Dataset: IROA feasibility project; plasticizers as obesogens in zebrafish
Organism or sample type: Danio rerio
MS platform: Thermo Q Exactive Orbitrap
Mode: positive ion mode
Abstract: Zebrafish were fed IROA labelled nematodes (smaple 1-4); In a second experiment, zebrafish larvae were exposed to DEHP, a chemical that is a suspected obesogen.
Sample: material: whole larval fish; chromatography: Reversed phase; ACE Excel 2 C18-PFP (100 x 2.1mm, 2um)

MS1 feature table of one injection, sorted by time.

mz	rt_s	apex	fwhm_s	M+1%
254.088	444	5.6e4	2	-
435.158	444	5.5e4	1	-
629.137	444	5.1e4	2	-
178.543	444	5.1e4	2	-
155.526	444	5.0e4	2	-
174.516	444	4.7e4	2	-
317.068	444	4.6e4	1	-
307.084	444	4.4e4	1	-
610.165	444	4.2e4	1	-
111.541	444	1.4e5	2	-
108.536	444	1.0e5	2	-
216.515	444	7.4e4	2	-
201.620	444	5.3e4	2	-
302.195	444	1.1e5	2	17
276.132	444	8.1e4	2	31
199.127	444	5.4e4	4	-
74.060	445	1.3e5	40	-
222.148	445	4.3e4	2	-
198.120	445	5.6e4	5	24
83.037	446	7.0e4	9	-
77.999	446	5.5e4	8	-
88.076	446	1.1e5	5	-
280.129	446	7.9e4	2	18
96.526	446	4.7e4	14	-
280.104	446	4.5e4	2	-
90.521	447	9.9e4	3	-
111.522	447	4.3e4	27	-
113.096	447	4.3e4	2	-
73.532	448	5.4e4	63	-
95.044	448	6.2e4	39	-
102.061	448	5.0e4	14	-
94.521	448	4.6e4	14	-
337.150	449	1.3e5	2	17
218.984	449	5.1e4	14	-
367.160	449	4.5e4	2	-
90.507	449	5.3e4	2	-
231.170	449	5.0e4	2	-
186.019	449	5.0e4	14	-
152.947	450	4.7e4	14	-
280.176	450	6.9e4	2	38
299.146	450	4.7e4	2	-
90.550	450	7.4e4	2	-
130.509	451	4.7e4	14	-
136.112	451	4.7e4	2	-
90.504	451	8.8e4	8	-
170.081	451	4.3e4	2	-
321.676	451	4.7e4	2	-
325.193	452	6.1e4	2	65
349.183	452	1.3e5	2	15
361.232	452	9.9e4	2	49
327.200	452	9.4e4	2	22
159.065	452	7.0e4	2	-
239.125	452	4.4e4	2	-
171.065	452	8.8e4	2	-
123.554	452	6.7e4	10	-
302.176	453	4.4e4	2	38
119.013	453	5.4e4	51	-
228.133	453	1.7e5	2	-
220.116	453	1.0e5	2	16
132.102	453	8.8e4	2	-
83.517	453	5.5e4	11	-
138.122	453	4.3e4	2	-
89.507	454	1.8e5	12	-
166.144	454	8.0e4	10	-
313.162	454	5.0e4	2	-
116.107	454	5.1e4	3	-
196.037	454	1.1e5	2	-
90.550	454	7.2e4	3	-
90.506	454	6.9e4	3	-
207.545	454	5.9e4	2	-
187.032	454	5.8e4	2	-
316.065	454	5.7e4	2	-
74.060	455	1.4e5	7	-
194.175	455	1.4e5	9	11
90.548	455	9.2e4	14	-
224.090	455	8.4e4	2	13
131.106	455	1.2e5	9	8
117.091	455	9.7e4	9	-
187.126	455	6.1e4	387	-
152.036	455	4.3e4	2	-
98.014	455	7.7e4	93	-
243.183	455	4.7e4	4	-
230.150	455	4.4e4	2	-
215.125	456	7.1e4	4	-
83.517	456	5.3e4	3	-
169.086	456	2.2e5	2	8
209.078	456	7.7e4	2	-
204.122	456	4.8e4	2	-
73.532	457	5.8e4	9	-
94.546	457	5.2e4	41	-
73.065	457	1.2e5	10	-
171.065	457	4.3e4	2	-
102.006	458	4.6e4	10	-
109.522	458	4.9e4	29	-
225.108	458	4.8e4	1	-
99.505	458	4.1e4	2	-
313.162	458	1.3e5	1	-
77.999	458	7.5e4	7	-
193.100	459	2.2e5	1	-
100.510	459	1.7e5	98	-
